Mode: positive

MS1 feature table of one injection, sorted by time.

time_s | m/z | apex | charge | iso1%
885 | 476.411 | 1.2e1 | - | -
886 | 101.073 | 3.3e1 | - | -
886 | 610.595 | 2.3e1 | - | -
886 | 674.661 | 1.8e1 | - | -
886 | 224.996 | 1.8e1 | - | -
886 | 716.731 | 1.3e1 | - | -
886 | 494.477 | 6.6e1 | - | -
886 | 496.498 | 6.1e1 | - | -
886 | 578.580 | 5.2e1 | - | -
886 | 630.598 | 2.8e1 | - | -
886 | 621.613 | 2.2e1 | - | -
886 | 539.195 | 1.9e1 | - | -
886 | 101.968 | 7.1e0 | - | -
887 | 145.959 | 3.4e1 | - | -
887 | 355.266 | 1.0e1 | - | -
888 | 634.629 | 4.4e1 | - | -
888 | 602.571 | 3.7e1 | - | -
888 | 492.449 | 3.7e1 | - | -
888 | 635.647 | 2.6e1 | - | -
888 | 687.647 | 9.4e0 | - | -
888 | 223.998 | 8.2e1 | - | -
888 | 103.953 | 8.1e0 | - | -
889 | 186.988 | 5.4e1 | - | -
889 | 579.581 | 2.4e1 | - | -
889 | 607.619 | 3.1e1 | - | -
889 | 628.587 | 2.1e1 | - | -
890 | 536.526 | 6.0e1 | - | -
890 | 540.542 | 4.9e1 | - | -
890 | 644.622 | 4.1e1 | - | -
890 | 642.579 | 2.5e1 | - | -
890 | 243.895 | 6.1e1 | - | -
890 | 636.643 | 4.3e1 | - | -
891 | 550.538 | 7.1e1 | - | -
891 | 568.574 | 3.7e1 | - | -
891 | 146.986 | 1.5e1 | - | -
891 | 528.606 | 1.1e1 | - | -
891 | 581.600 | 3.0e1 | - | -
891 | 561.545 | 2.4e1 | - | -
891 | 730.734 | 1.9e1 | - | -
891 | 185.991 | 9.1e0 | - | -
892 | 608.616 | 5.4e1 | - | -
892 | 178.993 | 2.9e1 | - | -
892 | 692.679 | 1.9e1 | - | -
892 | 488.419 | 1.3e1 | - | -
892 | 631.594 | 1.3e1 | - | -
892 | 145.964 | 3.7e1 | - | -
892 | 284.912 | 3.3e1 | - | -
892 | 101.507 | 1.7e1 | - | -
893 | 664.689 | 3.3e1 | - | -
893 | 682.658 | 1.5e1 | - | -
893 | 622.631 | 5.9e1 | - | -
894 | 508.495 | 7.7e1 | 1 | 41
894 | 616.586 | 4.1e1 | - | -
894 | 662.653 | 3.6e1 | - | -
894 | 643.612 | 1.7e1 | - | -
894 | 538.533 | 6.7e1 | - | -
894 | 518.480 | 4.7e1 | - | -
894 | 117.966 | 1.5e1 | - | -
895 | 223.995 | 8.7e1 | - | -
895 | 604.584 | 4.5e1 | - | -
895 | 480.449 | 4.3e1 | - | -
895 | 676.689 | 3.7e1 | - | -
895 | 544.495 | 3.5e1 | - | -
895 | 137.969 | 2.6e1 | - | -
895 | 464.418 | 2.0e1 | - | -
896 | 564.560 | 5.8e1 | - | -
896 | 506.472 | 5.4e1 | - | -
896 | 632.617 | 4.9e1 | - | -
896 | 576.549 | 5.2e1 | - | -
896 | 579.580 | 3.2e1 | - | -
896 | 567.578 | 3.2e1 | - | -
896 | 101.011 | 2.4e1 | - | -
896 | 712.672 | 1.4e1 | - | -
897 | 510.514 | 8.3e1 | - | -
897 | 718.725 | 1.6e1 | - | -
897 | 552.543 | 7.9e1 | - | -
897 | 243.891 | 7.5e1 | - | -
897 | 186.990 | 5.9e1 | - | -
897 | 101.075 | 4.8e1 | - | -
897 | 686.675 | 2.4e1 | - | -
898 | 524.526 | 9.0e1 | - | -
898 | 548.532 | 8.2e1 | - | -
898 | 532.491 | 5.5e1 | 1 | 48
898 | 514.551 | 1.8e1 | - | -
898 | 158.967 | 1.6e1 | - | -
898 | 117.973 | 1.1e1 | - | -
898 | 620.620 | 6.1e1 | - | -
899 | 509.490 | 3.9e1 | - | -
899 | 100.964 | 1.8e1 | - | -
899 | 583.616 | 1.4e1 | - | -
899 | 632.595 | 4.2e1 | - | -
899 | 507.484 | 3.0e1 | - | -
899 | 577.553 | 3.0e1 | - | -
899 | 286.902 | 1.4e1 | - | -
900 | 590.575 | 5.7e1 | - | -
900 | 653.655 | 1.7e1 | - | -
900 | 582.579 | 5.6e1 | - | -
900 | 504.454 | 3.0e1 | - | -
900 | 680.716 | 2.9e1 | - | -
900 | 183.972 | 2.1e1 | - | -
